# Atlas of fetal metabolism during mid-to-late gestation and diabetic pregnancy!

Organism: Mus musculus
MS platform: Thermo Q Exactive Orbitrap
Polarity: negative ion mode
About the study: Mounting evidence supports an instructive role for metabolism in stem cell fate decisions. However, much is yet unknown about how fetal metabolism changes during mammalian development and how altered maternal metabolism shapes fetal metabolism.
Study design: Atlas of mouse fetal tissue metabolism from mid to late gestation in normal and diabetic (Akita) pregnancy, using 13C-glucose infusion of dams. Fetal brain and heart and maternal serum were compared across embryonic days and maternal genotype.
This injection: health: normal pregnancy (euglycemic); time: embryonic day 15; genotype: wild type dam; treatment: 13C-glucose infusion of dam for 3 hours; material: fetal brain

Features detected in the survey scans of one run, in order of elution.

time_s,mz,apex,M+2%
74,100.9842,3.1e5,-
83,834.5274,1.1e6,23
83,885.5475,9.7e5,17
83,883.5321,7.2e5,-
83,747.5161,4.8e5,21
83,810.5283,3.3e5,-
83,882.5269,3.1e5,-
83,971.5706,3.0e5,-
86,762.5069,5.3e5,-
86,746.5118,3.8e5,-
86,485.0072,3.6e5,-
86,857.5164,2.9e5,-
89,485.2811,1.3e8,6
89,547.2814,4.6e7,6
89,820.5692,2.7e6,16
89,842.5534,2.2e6,29
89,339.1989,1.4e6,-
89,790.5220,1.3e6,-
89,866.5533,9.0e5,-
89,868.5684,9.0e5,-
89,697.2898,6.7e5,-
89,840.5377,5.9e5,-
89,816.5376,5.3e5,-
89,870.5839,5.3e5,13
89,280.1430,5.0e5,-
89,470.2561,5.0e5,-
89,846.5845,4.6e5,-
89,255.1268,3.5e5,-
89,469.2475,3.5e5,-
89,121.3210,3.3e5,-
89,892.5684,3.3e5,-
89,305.2477,3.2e5,-
89,814.5222,2.9e5,-
92,283.2636,4.0e7,2
92,792.5381,5.3e6,15
92,265.1474,5.2e6,5
92,281.2482,4.5e6,-
92,311.1680,4.0e6,4
92,325.1834,4.0e6,5
92,303.2323,3.1e6,-
92,327.2320,2.1e6,9
92,818.5538,2.1e6,-
92,297.1522,1.2e6,-
92,764.5059,1.1e6,-
92,766.5209,9.7e5,13
92,485.4005,8.1e5,-
92,485.5641,7.3e5,-
92,653.2997,7.2e5,-
92,255.2772,5.6e5,-
92,484.9908,5.5e5,-
92,485.1539,4.2e5,-
92,401.2898,2.5e5,-
92,547.4239,2.5e5,-
95,227.2008,6.9e7,1
95,255.2323,6.7e7,1
95,449.1491,1.7e6,-
95,447.1333,1.3e6,-
95,253.2167,1.3e6,33
95,357.3002,9.5e5,-
95,279.2326,6.6e5,12
95,241.2165,6.2e5,-
95,297.2428,4.7e5,-
95,269.2483,4.7e5,-
95,269.2117,3.9e5,-
95,331.2636,3.7e5,-
95,283.2135,3.2e5,-
95,329.2686,3.2e5,-
95,431.1373,2.9e5,-
95,239.0590,2.9e5,-
95,384.3111,2.8e5,-
95,303.1440,2.8e5,-
95,280.1995,2.7e5,-
95,368.2617,2.7e5,-
95,342.2472,2.6e5,-
98,280.2639,1.3e8,2
98,278.2484,1.9e7,4
98,254.2483,8.9e6,2
98,282.2795,5.5e6,2
98,205.1587,5.0e6,-
98,342.2640,1.7e6,-
98,385.1776,1.7e6,7
98,199.1693,1.3e6,-
98,324.2534,8.9e5,-
98,296.2587,7.0e5,-
98,308.2952,6.4e5,-
98,227.1613,5.7e5,-
98,244.1369,5.3e5,-
98,227.2914,5.1e5,-
98,255.1849,4.9e5,-
98,185.1535,4.5e5,-
98,294.2428,4.4e5,-
98,213.1850,4.1e5,-
98,227.1083,3.8e5,-
98,255.2733,3.8e5,-
98,248.0795,3.4e5,-
98,70.0660,3.2e5,-
98,315.2170,2.7e5,-
98,301.2012,2.7e5,-
98,276.2329,2.5e5,-
101,171.1378,2.9e6,-
101,292.2276,1.1e6,-
101,280.3161,1.1e6,-
101,355.1672,6.5e5,-
101,226.2168,6.1e5,-
101,280.2170,5.9e5,-
101,280.2846,3.4e5,-
101,340.2480,2.6e5,-
104,157.1221,3.7e6,-
104,312.2538,2.0e6,-
104,314.2694,1.9e6,-
104,310.2382,9.2e5,-
104,417.1545,6.4e5,-
104,165.0396,4.6e5,-
104,480.3086,4.3e5,-
104,524.2768,4.1e5,-
104,308.2227,3.8e5,-
104,326.2330,3.8e5,-
104,500.2769,3.7e5,-
104,329.1893,3.1e5,-
107,556.3241,2.2e6,5
107,328.2485,1.2e6,-
107,584.3555,5.6e5,-
107,452.2770,3.9e5,-
107,582.3396,3.3e5,-
107,280.3932,3.0e5,-
110,143.1064,6.7e6,-
110,233.0759,2.8e6,-
110,467.1591,8.7e5,-
110,163.0751,4.2e5,-
110,280.3851,4.2e5,-
110,148.9512,2.7e5,-
110,242.1754,2.6e5,-
112,129.0907,3.3e6,-
112,239.1757,2.8e6,-
112,202.0533,3.2e5,-
112,285.2064,3.0e5,-
115,227.1758,8.6e5,-
115,213.1599,3.1e5,-
118,199.1441,2.5e7,-
118,115.0751,2.2e7,-
118,129.0543,1.1e7,-
118,202.1074,4.9e6,-
118,190.1437,3.6e6,-
118,254.1157,3.1e6,-
118,181.1335,1.7e6,-
118,257.1752,3.9e5,-
118,159.1013,3.6e5,-
121,135.0438,1.1e6,-
121,103.0386,6.0e5,-
121,112.9842,4.1e5,-
124,169.0970,7.8e5,-
124,131.0700,6.3e5,-
124,220.0639,4.7e5,-
124,185.1284,3.2e5,-
130,172.9902,1.9e6,4
130,101.0594,6.4e5,-
130,188.0917,6.2e5,6
133,190.0532,4.3e5,4
133,115.0386,4.0e5,-
133,179.0103,3.8e5,-
140,134.0458,7.7e5,-
146,121.0281,2.2e7,-
152,117.0543,6.5e5,-
152,121.0634,2.6e5,-
162,208.0639,1.1e6,5
162,125.0342,7.3e5,-
178,172.9567,2.6e5,-
184,162.0218,4.8e5,-
184,217.0028,3.6e5,32
194,103.0386,1.1e6,-
194,204.0656,5.4e5,-
200,111.0186,6.0e6,-
209,218.1025,8.8e6,1
209,437.2129,6.2e5,4
209,132.0111,4.4e5,4
222,134.0458,2.7e5,-
226,130.0496,5.1e5,3
226,164.0010,2.5e5,-
229,385.1277,5.5e5,7
229,356.0285,4.9e5,7
232,166.0167,8.7e6,5
235,89.0230,1.1e6,-
235,112.0502,3.1e5,-
238,190.0709,1.5e6,6
238,92.0330,1.2e6,-
241,181.0494,3.2e6,-
241,189.0029,6.8e5,-
241,196.0273,4.8e5,-
241,193.0810,4.4e5,-
244,164.0704,1.3e7,1
244,410.0864,1.4e6,8
244,160.0602,9.5e5,-
247,92.0330,3.0e7,-
247,166.0530,2.8e6,-
247,408.1401,6.8e5,-
247,243.0614,6.6e5,-
247,425.1192,2.6e5,17
251,89.0229,1.3e8,10
251,92.0231,6.1e5,-
251,92.0298,3.4e5,-
251,90.0168,3.0e5,17
254,89.0314,1.8e6,-
254,135.0648,6.0e5,-
254,92.0091,5.8e5,-
254,245.0770,3.1e5,-
254,87.0074,2.6e5,-
257,89.0229,1.6e8,8
257,92.0330,5.4e7,1
257,187.0407,5.2e6,14
257,190.0508,3.1e6,7
257,186.0443,1.2e6,97
257,189.0544,6.8e5,57
257,193.0609,4.0e5,-
257,90.0351,2.9e5,-
260,89.0455,1.8e6,9
260,89.0015,1.2e6,11
260,92.0236,8.2e5,-
260,92.0103,4.1e5,-
260,221.0112,3.4e5,17
260,89.0281,2.8e5,-
260,346.1180,2.7e5,-
263,89.0144,1.6e6,-
263,92.0429,6.6e5,-
263,92.0569,5.8e5,-
263,92.0238,5.2e5,-
263,89.0269,4.7e5,34
263,157.0118,3.6e5,-
263,379.0999,3.5e5,-
263,293.0510,3.1e5,-
266,89.0230,1.4e8,-
266,135.0298,7.9e6,-
266,288.9853,4.7e5,9
266,226.0823,2.9e5,-
269,89.0138,1.3e6,-
269,170.9956,2.6e5,-
273,130.0859,2.1e7,-
273,193.0706,1.0e6,-
273,396.0706,5.7e5,-
273,207.0764,3.5e5,-
273,89.0291,2.7e5,-
276,152.0010,8.3e6,4
279,217.0820,2.3e6,11
279,220.0920,7.0e5,-
279,103.0135,3.8e5,-
279,160.0965,3.1e5,-
279,130.0697,2.8e5,-
282,306.0571,4.4e5,-
282,119.0336,3.2e5,-
285,128.0339,3.2e6,-
285,176.0552,3.5e5,9
291,116.0703,7.4e5,-
295,178.0709,9.9e5,-
295,155.0085,5.4e5,-
298,148.0425,7.5e6,4
298,267.0729,1.1e6,2
298,187.0712,1.1e6,5
301,146.0446,6.6e6,3
301,144.0289,7.6e5,6
301,126.0183,3.2e5,-
304,320.1606,3.2e5,-
307,203.0815,6.2e6,-
307,189.0393,1.2e6,-
307,225.0636,3.1e5,-
310,254.0147,2.8e5,-
313,124.9900,3.4e6,4
313,373.0020,6.9e5,5
320,199.1105,3.3e5,-
320,303.0107,3.3e5,-
320,325.0355,3.3e5,-
323,199.0365,3.9e7,1
323,399.0816,9.5e6,3
323,389.0483,3.5e6,-
323,407.0675,2.9e5,21
323,621.1085,2.8e5,-
326,391.0639,3.8e6,3
326,242.0775,1.1e6,-
326,163.0599,7.9e5,-
326,421.0637,5.7e5,3
326,221.0187,4.1e5,-
326,199.0270,3.0e5,-
326,199.0289,2.5e5,-
329,410.1246,4.0e5,5
329,199.0049,3.1e5,-
332,383.0459,7.8e5,3
332,443.1062,4.5e5,-
332,198.9629,3.3e5,-
335,191.0186,1.2e7,1
335,129.0179,5.0e6,1
335,351.0703,1.3e6,2
338,116.0703,1.0e7,-
338,173.0555,3.1e5,7
341,243.0616,1.1e6,2
341,128.0703,4.7e5,-
341,343.0523,3.0e5,-
344,151.0249,6.5e6,1
344,150.0408,3.7e5,-
354,179.0550,3.8e5,-
354,168.0766,2.8e5,-
357,114.0547,1.1e7,3
357,294.9927,6.4e5,-
357,232.0641,4.3e5,-
360,189.0030,6.1e5,-
360,202.0475,5.4e5,-
360,154.0860,4.0e5,-
360,254.0147,2.8e5,-
363,383.1217,1.8e6,3
363,391.1537,9.4e5,3
363,354.0310,6.4e5,6
363,270.0648,4.6e5,-
363,151.0598,4.1e5,-
363,300.0388,3.8e5,6
363,361.1397,3.8e5,-
363,131.0448,2.9e5,-
366,180.0655,1.4e7,-
366,372.0927,5.1e5,-
366,354.0822,2.7e5,-
369,94.9792,2.2e6,-
369,522.2441,4.2e5,-
369,369.0977,3.6e5,18
372,135.0285,1.2e7,1
372,120.0652,1.6e6,-
372,341.1709,9.1e5,3
372,139.0419,4.8e5,-
372,264.0891,4.6e5,-
372,138.0386,3.1e5,-
378,222.0975,2.4e6,1
378,101.0230,1.6e6,-
378,327.0561,6.3e5,4
382,287.0515,3.7e6,2
382,173.0920,1.9e6,-
382,383.1132,1.3e6,4
382,111.0186,4.6e5,-
385,163.0236,5.5e5,-
391,167.0198,3.9e6,1
391,245.0426,2.2e6,-
391,335.0488,9.3e5,-
391,211.0003,4.9e5,-
391,102.0547,3.8e5,-
391,303.0576,3.0e5,-
394,359.0473,3.5e5,-
401,270.9454,1.5e6,92
401,80.9154,2.5e5,-
404,320.0914,1.6e6,4
404,197.8070,1.4e6,-
404,195.8099,1.1e6,-
404,165.0392,1.0e6,2
404,199.8040,6.7e5,-
407,96.9684,4.4e6,38
407,347.1022,4.6e5,-
407,181.0707,4.2e5,8
410,217.0475,1.5e6,34
410,208.9336,1.5e6,-
410,226.0116,1.0e6,32
410,208.9849,9.1e5,36
410,189.0030,7.8e5,4
410,248.0530,5.7e5,-
410,246.0462,5.6e5,-
410,145.0129,5.3e5,-
410,246.0564,4.7e5,-
410,348.0863,3.1e5,-
410,181.0277,2.6e5,-
410,223.0676,2.5e5,-
413,226.9957,1.1e7,34
413,157.0354,2.3e6,-
413,308.0981,1.3e6,3
413,210.9306,6.0e5,-
413,176.0084,5.2e5,-
413,117.0180,4.8e5,-
413,189.0870,4.7e5,7
413,247.0494,4.7e5,-
413,247.0398,4.3e5,-
413,242.0333,4.0e5,-
413,193.0123,3.7e5,-
413,249.0561,3.1e5,-
417,118.0496,2.1e7,1
417,275.0535,3.4e6,35
417,206.0296,4.3e5,-
417,259.0905,3.1e5,-
417,292.0157,2.9e5,-
420,195.0500,2.2e7,1
420,358.1348,7.2e5,9
420,239.0765,5.5e5,9
420,435.1345,4.9e5,-
420,99.0073,3.5e5,-
420,299.0241,3.3e5,-
420,381.0713,3.2e5,-
420,322.0944,2.9e5,-
423,310.0774,1.6e6,2
423,173.0080,1.0e6,-
423,387.0773,9.2e5,-
426,292.0665,4.4e5,28
426,142.9972,3.9e5,-
426,190.0313,2.7e5,-
429,318.0951,5.0e6,2
429,171.0052,2.7e6,-
429,154.0609,2.0e6,-
429,364.0912,1.3e6,8
429,256.0949,4.5e5,-
429,197.0210,3.2e5,-
432,88.0390,1.5e7,2
